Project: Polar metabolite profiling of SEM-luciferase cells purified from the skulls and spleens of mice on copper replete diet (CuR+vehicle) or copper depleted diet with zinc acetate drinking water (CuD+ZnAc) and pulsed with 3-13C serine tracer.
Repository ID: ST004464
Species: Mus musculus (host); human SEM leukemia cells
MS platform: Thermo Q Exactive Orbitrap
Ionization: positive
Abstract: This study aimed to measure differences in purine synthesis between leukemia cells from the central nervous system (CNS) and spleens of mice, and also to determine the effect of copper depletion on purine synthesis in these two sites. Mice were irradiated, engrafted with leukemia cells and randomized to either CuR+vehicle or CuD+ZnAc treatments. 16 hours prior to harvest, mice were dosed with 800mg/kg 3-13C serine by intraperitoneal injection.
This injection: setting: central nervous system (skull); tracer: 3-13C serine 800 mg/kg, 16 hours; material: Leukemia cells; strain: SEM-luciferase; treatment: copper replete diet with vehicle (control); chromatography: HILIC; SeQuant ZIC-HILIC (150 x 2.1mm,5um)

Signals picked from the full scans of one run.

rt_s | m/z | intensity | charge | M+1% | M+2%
490 | 377.035 | 2.3e6 | - | - | -
492 | 126.021 | 5.7e8 | 1 | 2 | 5
492 | 251.030 | 1.1e8 | 1 | 4 | 9
492 | 501.036 | 4.9e7 | 1 | 12 | 17
492 | 626.046 | 3.0e7 | 1 | 18 | 21
492 | 751.063 | 1.2e7 | 1 | 25 | 30
492 | 773.045 | 5.2e6 | 1 | 23 | 32
492 | 876.081 | 5.1e6 | 1 | 31 | 34
492 | 143.048 | 4.7e6 | - | - | -
492 | 707.572 | 3.6e6 | 2 | 75 | -
492 | 127.018 | 2.4e6 | - | - | -
492 | 688.554 | 2.2e6 | 2 | 50 | -
492 | 147.070 | 2.2e6 | - | - | -
492 | 147.081 | 2.1e6 | - | - | -
492 | 697.067 | 2.0e6 | 2 | 42 | -
492 | 273.011 | 1.9e6 | - | - | -
493 | 167.048 | 1.2e7 | - | - | -
493 | 101.071 | 4.3e6 | - | - | -
493 | 378.027 | 3.3e6 | - | - | -
493 | 768.090 | 2.0e6 | 1 | 59 | -
493 | 634.559 | 1.9e6 | 2 | 46 | -
493 | 802.080 | 1.8e6 | 1 | 30 | 32
494 | 376.032 | 2.6e7 | - | - | -
494 | 131.053 | 1.2e7 | - | - | -
494 | 552.049 | 7.2e6 | 1 | 16 | -
494 | 398.011 | 5.9e6 | - | - | -
494 | 126.017 | 3.5e6 | - | - | -
495 | 144.982 | 2.8e6 | - | - | -
497 | 147.076 | 3.5e8 | 1 | 6 | 1
497 | 148.073 | 3.1e6 | - | - | -
497 | 190.118 | 2.0e6 | - | - | -
497 | 220.078 | 1.6e6 | - | - | -
498 | 194.065 | 3.4e6 | - | - | -
498 | 141.018 | 2.0e6 | - | - | -
498 | 368.063 | 1.9e6 | - | - | -
498 | 261.137 | 1.8e6 | - | - | -
500 | 177.039 | 1.0e7 | 1 | 9 | -
500 | 148.003 | 7.0e6 | - | - | -
501 | 105.110 | 5.2e6 | - | - | -
503 | 473.090 | 1.7e7 | 1 | 17 | 4
504 | 333.072 | 1.9e8 | 1 | 13 | 4
504 | 216.060 | 6.7e6 | 1 | 6 | 4
504 | 361.166 | 2.0e6 | - | - | -
504 | 217.079 | 1.9e6 | - | - | -
505 | 204.042 | 2.5e6 | - | - | -
505 | 361.040 | 2.3e6 | 1 | 16 | -
508 | 177.086 | 2.6e6 | - | - | -
509 | 133.060 | 5.5e7 | 1 | 4 | 1
509 | 134.044 | 6.2e6 | - | - | -
509 | 87.055 | 4.0e6 | - | - | -
509 | 116.034 | 3.6e6 | - | - | -
509 | 88.039 | 2.7e6 | - | - | -
510 | 102.127 | 4.8e6 | 1 | 8 | -
510 | 537.007 | 2.8e6 | 1 | 28 | -
511 | 293.088 | 2.0e7 | 1 | 10 | 2
511 | 104.070 | 2.9e6 | - | - | -
511 | 326.094 | 2.8e6 | 1 | 15 | -
511 | 290.077 | 1.9e6 | 1 | 19 | -
512 | 76.039 | 4.9e6 | - | - | -
512 | 252.102 | 3.4e6 | 1 | 16 | -
512 | 346.004 | 2.2e6 | - | - | -
514 | 148.108 | 3.1e6 | - | - | -
514 | 440.056 | 1.9e6 | - | - | -
514 | 148.010 | 1.7e6 | - | - | -
516 | 84.044 | 5.7e7 | - | - | -
516 | 355.052 | 4.4e6 | 1 | 18 | -
516 | 273.067 | 2.6e6 | - | - | -
516 | 148.050 | 1.9e6 | - | - | -
517 | 131.053 | 1.6e7 | 1 | 13 | -
517 | 171.076 | 1.1e7 | - | - | -
517 | 227.111 | 5.6e6 | - | - | -
517 | 315.068 | 4.9e6 | 1 | 17 | 15
517 | 154.073 | 2.9e6 | - | - | -
518 | 148.060 | 1.5e9 | 1 | 6 | 1
518 | 130.049 | 2.8e8 | 1 | 6 | 1
518 | 149.057 | 5.8e6 | - | - | -
518 | 106.049 | 4.7e6 | - | - | -
518 | 131.033 | 3.3e6 | - | - | -
518 | 184.004 | 1.8e6 | - | - | -
518 | 85.028 | 1.7e6 | - | - | -
519 | 102.054 | 5.1e7 | 1 | 5 | -
519 | 331.056 | 3.2e6 | - | - | -
520 | 462.094 | 1.3e7 | 1 | 30 | 16
520 | 132.076 | 9.5e6 | - | - | -
520 | 85.047 | 2.8e6 | - | - | -
520 | 130.054 | 2.0e6 | - | - | -
521 | 315.055 | 2.1e7 | 1 | 18 | 14
521 | 206.053 | 1.9e7 | 1 | 6 | -
521 | 76.039 | 1.7e7 | - | - | -
521 | 148.066 | 9.6e6 | - | - | -
521 | 106.049 | 7.9e6 | 1 | 10 | -
521 | 130.053 | 1.8e6 | - | - | -
522 | 184.072 | 1.6e9 | 1 | 6 | 1
522 | 498.103 | 1.2e7 | 1 | 32 | 17
522 | 124.999 | 7.4e6 | - | - | -
522 | 185.070 | 5.8e6 | - | - | -
522 | 148.052 | 4.9e6 | - | - | -
522 | 681.166 | 2.5e6 | 1 | 47 | -
522 | 478.069 | 2.3e6 | - | - | -
522 | 538.100 | 2.1e6 | - | - | -
522 | 339.092 | 1.9e6 | - | - | -
524 | 516.119 | 6.1e6 | 1 | 20 | -
524 | 530.089 | 1.9e6 | - | - | -
525 | 184.007 | 2.7e6 | - | - | -
525 | 184.141 | 2.6e6 | - | - | -
525 | 184.059 | 2.3e6 | - | - | -
526 | 367.120 | 1.5e8 | 1 | 11 | 2
526 | 106.049 | 9.6e6 | - | - | -
526 | 262.043 | 8.1e6 | - | - | -
526 | 387.120 | 4.6e6 | 1 | 24 | -
526 | 242.122 | 3.7e6 | - | - | -
526 | 389.102 | 3.1e6 | - | - | -
526 | 222.026 | 2.3e6 | - | - | -
527 | 399.107 | 1.3e7 | 1 | 11 | -
527 | 184.064 | 1.1e7 | - | - | -
527 | 184.079 | 8.0e6 | - | - | -
527 | 184.139 | 3.4e6 | - | - | -
527 | 238.040 | 3.3e6 | - | - | -
527 | 421.088 | 2.6e6 | - | - | -
527 | 548.108 | 2.1e6 | - | - | -
528 | 216.060 | 4.0e7 | 1 | 8 | 2
528 | 102.055 | 1.9e7 | - | - | -
528 | 160.079 | 7.0e6 | - | - | -
528 | 148.055 | 3.6e6 | - | - | -
528 | 198.052 | 3.4e6 | - | - | -
528 | 431.093 | 1.8e6 | - | - | -
530 | 134.044 | 2.8e7 | 1 | 7 | -
530 | 184.083 | 3.9e6 | - | - | -
532 | 399.122 | 4.0e7 | - | - | -
532 | 162.075 | 1.5e7 | 1 | 9 | -
533 | 144.065 | 5.4e6 | - | - | -
533 | 176.094 | 1.8e6 | - | - | -
534 | 720.092 | 3.9e6 | 1 | 31 | 14
534 | 351.182 | 1.7e6 | - | - | -
535 | 176.102 | 2.5e8 | 1 | 7 | 1
535 | 159.076 | 2.1e8 | 1 | 7 | 1
535 | 134.044 | 3.8e7 | - | - | -
535 | 688.102 | 3.5e7 | 1 | 34 | 12
535 | 113.070 | 1.2e7 | 1 | 7 | -
535 | 400.126 | 9.8e6 | 1 | 22 | 5
535 | 139.122 | 6.8e6 | - | - | -
535 | 116.070 | 6.7e6 | 1 | 7 | -
535 | 88.039 | 6.0e6 | - | - | -
535 | 115.086 | 3.6e6 | - | - | -
535 | 710.083 | 2.6e6 | 1 | 33 | -
535 | 274.061 | 2.3e6 | - | - | -
535 | 116.034 | 2.2e6 | - | - | -
535 | 70.065 | 2.0e6 | - | - | -
536 | 298.085 | 1.1e7 | 1 | 19 | 6
536 | 680.131 | 5.0e6 | 1 | 32 | 16
536 | 198.084 | 4.8e6 | 1 | 10 | -
536 | 177.100 | 2.9e6 | - | - | -
536 | 630.050 | 2.7e6 | 1 | 28 | 13
536 | 114.054 | 2.4e6 | - | - | -
536 | 837.119 | 2.2e6 | 1 | 44 | 26
536 | 160.073 | 1.6e6 | - | - | -
537 | 505.008 | 2.0e6 | - | - | -
541 | 505.039 | 4.7e8 | 1 | 22 | 7
541 | 306.063 | 4.6e6 | - | - | -
541 | 345.993 | 1.7e6 | - | - | -
542 | 527.017 | 1.3e7 | 1 | 25 | 11
542 | 419.059 | 1.6e6 | 1 | 27 | -
545 | 98.984 | 8.6e6 | - | - | -
545 | 140.010 | 4.7e6 | - | - | -
547 | 173.020 | 2.7e7 | 1 | 4 | 1
547 | 354.995 | 1.2e7 | 1 | 14 | 59
547 | 358.990 | 4.8e6 | 1 | 10 | -
547 | 336.126 | 2.8e6 | 1 | 15 | -
547 | 448.022 | 2.2e6 | 1 | 22 | -
547 | 345.018 | 1.9e6 | - | - | -
549 | 315.068 | 7.3e6 | 1 | 13 | -
549 | 195.002 | 3.0e6 | 1 | 6 | -
550 | 131.117 | 2.5e6 | - | - | -
550 | 112.050 | 2.2e6 | - | - | -
551 | 431.047 | 7.6e6 | 1 | 17 | 3
551 | 74.096 | 4.4e6 | - | - | -
551 | 250.086 | 3.8e6 | 1 | 13 | -
551 | 308.052 | 3.4e6 | 1 | 11 | -
552 | 489.085 | 6.3e7 | 1 | 17 | 4
553 | 339.054 | 1.5e7 | 1 | 14 | 3
556 | 130.158 | 5.5e6 | - | - | -
556 | 245.107 | 3.9e6 | 1 | 13 | -
557 | 325.029 | 2.1e7 | 1 | 11 | 2
557 | 293.088 | 2.1e7 | 1 | 11 | 2
557 | 752.040 | 3.3e6 | 1 | 31 | 10
557 | 176.055 | 2.2e6 | 1 | 11 | -
557 | 347.009 | 1.8e6 | 1 | 13 | -
558 | 428.011 | 1.6e8 | 1 | 17 | 5
558 | 166.070 | 4.7e6 | 1 | 6 | -
558 | 138.054 | 3.8e6 | - | - | -
558 | 611.069 | 3.6e6 | 1 | 23 | 8
559 | 855.037 | 7.4e6 | 1 | 42 | 16
559 | 74.096 | 4.8e6 | - | - | -
559 | 315.047 | 4.4e6 | 1 | 12 | -
560 | 449.993 | 8.1e6 | 1 | 18 | 6
560 | 184.066 | 2.4e6 | - | - | -
561 | 104.107 | 4.8e7 | - | - | -
561 | 136.061 | 8.2e6 | 1 | 14 | 4
561 | 212.041 | 7.6e6 | 1 | 6 | -
561 | 348.054 | 5.5e6 | - | - | -
563 | 625.081 | 4.4e6 | 1 | 24 | 7
564 | 191.065 | 2.4e6 | 1 | 7 | -
565 | 608.054 | 5.3e7 | 1 | 22 | 6
565 | 204.085 | 1.7e7 | 1 | 9 | -
565 | 130.049 | 8.6e6 | - | - | -
565 | 138.054 | 7.2e6 | 1 | 9 | -
565 | 630.037 | 4.5e6 | 1 | 21 | 6
565 | 74.096 | 4.3e6 | - | - | -
565 | 404.987 | 3.1e6 | 1 | 14 | -
565 | 422.013 | 2.8e6 | 1 | 10 | -
566 | 615.120 | 3.5e6 | 1 | 28 | -
566 | 324.045 | 2.0e6 | 1 | 12 | -
567 | 137.045 | 3.0e6 | - | - | -
569 | 749.076 | 1.3e7 | 1 | 24 | 7
569 | 569.022 | 1.3e7 | 1 | 23 | 7
569 | 74.096 | 5.0e6 | - | - | -
571 | 231.093 | 6.3e6 | 1 | 11 | -
571 | 890.098 | 5.5e6 | 1 | 33 | 12
571 | 710.041 | 4.6e6 | 1 | 23 | -
572 | 137.045 | 1.1e7 | - | - | -
572 | 851.064 | 1.8e6 | - | - | -
575 | 104.107 | 6.5e7 | - | - | -
575 | 349.038 | 2.6e7 | 1 | 15 | 5
575 | 137.045 | 1.7e7 | 1 | 11 | -
575 | 325.078 | 4.4e6 | 1 | 10 | -
575 | 446.020 | 4.2e6 | - | - | -
575 | 188.175 | 1.7e6 | - | - | -
576 | 490.044 | 3.8e7 | 1 | 20 | 6
576 | 277.130 | 4.8e6 | 1 | 12 | -
576 | 809.585 | 2.5e6 | 2 | 49 | -
576 | 913.103 | 2.4e6 | 1 | 28 | 13
576 | 739.073 | 1.8e6 | 2 | 52 | -
577 | 142.026 | 2.9e8 | 1 | 0 | 1
577 | 283.036 | 2.6e8 | 1 | 6 | 2
577 | 424.042 | 1.1e8 | 1 | 9 | 3
577 | 143.029 | 7.9e6 | - | - | -
577 | 776.580 | 6.0e6 | 1 | 17 | -
577 | 706.571 | 2.5e6 | - | - | -
577 | 777.082 | 2.2e6 | 2 | 47 | -
577 | 988.117 | 2.1e6 | 1 | 28 | -
577 | 950.611 | 1.7e6 | - | - | -
579 | 565.050 | 4.4e7 | 1 | 13 | 4
579 | 706.069 | 2.5e7 | 1 | 15 | 4
579 | 631.058 | 1.6e7 | 1 | 24 | 8
579 | 847.092 | 1.2e7 | 1 | 21 | -
579 | 772.080 | 5.0e6 | 1 | 33 | 12
579 | 635.559 | 3.0e6 | 1 | 14 | -
579 | 917.604 | 2.6e6 | 1 | 25 | -
579 | 880.097 | 2.5e6 | 2 | 54 | -
579 | 847.594 | 2.0e6 | 2 | 121 | -
579 | 646.550 | 1.8e6 | - | - | -
579 | 587.032 | 1.8e6 | 1 | 18 | -
581 | 105.110 | 3.9e6 | 1 | 6 | -
582 | 305.016 | 8.8e6 | 1 | 7 | 2
583 | 804.048 | 3.1e6 | 1 | 17 | -
583 | 142.021 | 1.7e6 | - | - | -
585 | 164.008 | 8.4e6 | - | - | -
585 | 663.026 | 2.6e6 | 1 | 14 | -
587 | 105.110 | 3.5e6 | - | - | -
587 | 205.033 | 1.6e6 | - | - | -
590 | 74.096 | 4.9e6 | - | - | -
591 | 102.127 | 8.4e6 | 1 | 8 | -
591 | 647.424 | 7.0e6 | 1 | 45 | 11
591 | 136.061 | 5.0e6 | - | - | -
592 | 293.088 | 5.0e6 | - | - | -
592 | 465.049 | 4.8e6 | 1 | 13 | -
594 | 112.050 | 2.4e6 | 1 | 6 | -
597 | 335.060 | 7.0e6 | 1 | 13 | 3
597 | 263.116 | 2.3e6 | 1 | 11 | -
597 | 476.064 | 1.8e6 | 1 | 15 | -
600 | 338.062 | 2.8e6 | 1 | 10 | -
603 | 276.146 | 1.8e6 | 1 | 12 | -
604 | 233.109 | 2.6e6 | 1 | 12 | -
605 | 223.071 | 1.1e7 | 1 | 11 | 4
605 | 233.145 | 1.8e6 | 1 | 10 | -
610 | 588.052 | 6.2e6 | 1 | 16 | 5
610 | 112.050 | 4.6e6 | - | - | -
610 | 88.112 | 4.1e6 | - | - | -
610 | 499.993 | 2.0e6 | 1 | 17 | -
610 | 482.967 | 1.6e6 | 1 | 13 | -
611 | 447.042 | 5.2e7 | 1 | 14 | 3
611 | 324.045 | 2.4e7 | 1 | 11 | 2
611 | 346.025 | 2.7e6 | 1 | 11 | -
611 | 469.020 | 1.9e6 | 1 | 13 | -
612 | 74.096 | 5.3e6 | - | - | -
613 | 444.354 | 1.8e6 | 1 | 27 | -
614 | 139.122 | 7.1e6 | - | - | -
622 | 88.112 | 4.9e6 | - | - | -
622 | 287.054 | 2.3e6 | 1 | 9 | -
626 | 589.010 | 1.7e6 | 1 | 18 | -
627 | 136.061 | 7.4e6 | 1 | 17 | -
628 | 584.054 | 1.5e7 | 1 | 20 | 5
630 | 529.938 | 8.9e6 | 1 | 32 | 18
630 | 428.011 | 5.8e6 | 1 | 21 | -
630 | 648.988 | 5.8e6 | 1 | 21 | 7
630 | 348.054 | 3.4e6 | - | - | -
630 | 405.991 | 2.8e6 | - | - | -
632 | 507.970 | 2.0e8 | 1 | 17 | 6
632 | 570.965 | 8.0e6 | 1 | 30 | 16
632 | 529.952 | 4.6e6 | - | - | -
632 | 588.975 | 2.7e6 | 1 | 35 | 21
635 | 911.977 | 2.7e6 | 1 | 33 | 15
635 | 291.120 | 2.6e6 | 1 | 10 | -
635 | 871.032 | 1.7e6 | 1 | 37 | 13
636 | 404.987 | 2.6e7 | - | - | -
636 | 136.061 | 1.3e7 | 1 | 12 | 3
637 | 152.056 | 2.9e6 | 1 | 10 | -
638 | 364.048 | 2.2e7 | 1 | 14 | 3
640 | 422.013 | 1.8e7 | 1 | 11 | 3
640 | 426.966 | 2.0e6 | 1 | 13 | -
641 | 134.044 | 1.6e6 | - | - | -
642 | 177.050 | 2.2e6 | 1 | 9 | -
644 | 104.107 | 3.6e7 | - | - | -
650 | 375.095 | 1.6e7 | 1 | 16 | 3
650 | 136.061 | 1.0e7 | - | - | -
651 | 205.153 | 1.9e6 | 1 | 10 | -
658 | 277.094 | 3.1e6 | 1 | 14 | -
659 | 104.107 | 2.6e7 | - | - | -
659 | 305.086 | 2.2e6 | - | - | -
659 | 617.915 | 2.0e6 | - | - | -
663 | 242.636 | 5.1e6 | 2 | 26 | -
663 | 618.040 | 2.0e6 | - | - | -
664 | 404.003 | 1.8e7 | 1 | 11 | 3
664 | 136.061 | 7.9e6 | - | - | -
664 | 425.985 | 1.8e6 | - | - | -
665 | 74.096 | 7.0e6 | - | - | -
668 | 74.096 | 6.4e6 | - | - | -
677 | 238.033 | 3.3e6 | 1 | 9 | 5
679 | 746.065 | 4.3e6 | 1 | 30 | 12
680 | 175.143 | 5.3e6 | 1 | 9 | -
681 | 710.331 | 2.2e6 | - | - | -
685 | 710.188 | 3.2e6 | - | - | -
685 | 828.058 | 2.3e6 | 2 | 53 | -
685 | 621.535 | 1.7e6 | - | - | -
686 | 710.045 | 4.1e6 | - | - | -
687 | 203.148 | 4.7e7 | 1 | 9 | -
688 | 828.226 | 1.9e6 | - | - | -
688 | 590.055 | 1.9e6 | 1 | 27 | 8
688 | 621.285 | 1.9e6 | 2 | 38 | -
689 | 709.901 | 3.8e6 | 1 | 8 | -
689 | 709.758 | 3.1e6 | - | - | -
690 | 613.125 | 1.4e7 | 1 | 27 | 10
690 | 322.063 | 2.4e6 | 1 | 12 | -
697 | 263.080 | 1.7e6 | - | - | -
701 | 621.410 | 2.2e6 | - | - | -
703 | 547.937 | 3.1e6 | 1 | 26 | 15
704 | 501.972 | 3.1e7 | 1 | 11 | 3
704 | 506.925 | 3.7e6 | 1 | 12 | 4
705 | 484.946 | 4.0e7 | 1 | 11 | 3
705 | 444.006 | 2.1e7 | 1 | 15 | 4
711 | 309.997 | 1.7e6 | 1 | 7 | -
715 | 365.030 | 5.8e6 | 1 | 14 | 5
715 | 361.023 | 2.1e6 | 1 | 17 | -
717 | 340.987 | 2.2e6 | 1 | 8 | -
719 | 606.050 | 3.1e6 | 1 | 24 | 7
725 | 262.043 | 2.1e6 | - | - | -
726 | 483.962 | 2.6e7 | 1 | 11 | 3
733 | 74.096 | 5.4e6 | - | - | -
734 | 464.052 | 1.1e7 | 1 | 22 | 6
734 | 306.081 | 3.3e6 | 1 | 12 | -
738 | 369.231 | 2.5e6 | 1 | 20 | 3
739 | 189.159 | 6.8e6 | 1 | 10 | -
739 | 74.096 | 5.9e6 | - | - | -
747 | 74.096 | 6.2e6 | - | - | -
747 | 424.079 | 2.2e6 | 1 | 17 | -
755 | 191.138 | 7.1e6 | 1 | 8 | -
756 | 116.070 | 8.5e6 | 1 | 6 | -
756 | 133.097 | 6.4e6 | 1 | 6 | -
756 | 115.086 | 1.8e6 | 1 | 7 | -
767 | 523.964 | 2.5e7 | 1 | 16 | 5
767 | 250.032 | 4.3e6 | 1 | 9 | 4
767 | 545.948 | 1.9e6 | 1 | 13 | 5
769 | 189.134 | 1.9e6 | - | - | -
770 | 74.096 | 6.0e6 | - | - | -
783 | 161.128 | 4.6e6 | 1 | 9 | -
786 | 455.055 | 2.8e6 | 1 | 17 | 4
812 | 367.116 | 9.9e6 | 1 | 17 | 3
814 | 344.042 | 2.8e7 | 1 | 14 | 3
814 | 665.094 | 1.0e7 | 1 | 28 | 7
814 | 380.111 | 1.9e6 | 1 | 15 | -
815 | 322.063 | 8.9e7 | 1 | 13 | 3
815 | 360.016 | 4.6e6 | 1 | 14 | 5
815 | 194.044 | 2.4e6 | 1 | 11 | -
815 | 212.053 | 1.9e6 | 1 | 12 | -
815 | 258.053 | 1.7e6 | 1 | 14 | -
816 | 304.054 | 8.9e6 | 1 | 13 | -
816 | 276.062 | 3.1e6 | 1 | 12 | -
816 | 286.046 | 2.3e6 | 1 | 16 | -
817 | 246.175 | 5.7e6 | - | - | -
818 | 468.153 | 4.5e6 | 1 | 21 | 5
824 | 130.086 | 2.1e7 | 1 | 6 | -
824 | 148.115 | 4.9e6 | 1 | 2 | -
824 | 84.080 | 2.4e6 | - | - | -
827 | 147.112 | 7.2e7 | 1 | 0 | -
827 | 155.126 | 3.8e6 | - | - | -
829 | 137.103 | 1.8e6 | - | - | -
832 | 188.175 | 5.6e6 | - | - | -
845 | 74.096 | 7.2e6 | - | - | -
858 | 175.118 | 1.5e8 | 1 | 7 | -
858 | 176.115 | 2.1e6 | - | - | -
861 | 185.126 | 1.6e7 | - | - | -
869 | 74.096 | 6.0e6 | - | - | -
882 | 189.134 | 4.7e6 | 1 | 8 | -
888 | 74.096 | 5.9e6 | - | - | -
908 | 74.096 | 6.4e6 | - | - | -
926 | 74.096 | 7.0e6 | - | - | -
960 | 338.328 | 1.9e6 | - | - | -
968 | 74.096 | 6.6e6 | - | - | -
977 | 74.096 | 6.6e6 | - | - | -
983 | 74.096 | 6.7e6 | - | - | -
1007 | 74.096 | 5.9e6 | - | - | -
1012 | 74.096 | 5.7e6 | - | - | -
1015 | 74.096 | 5.6e6 | - | - | -
1034 | 74.096 | 5.4e6 | - | - | -
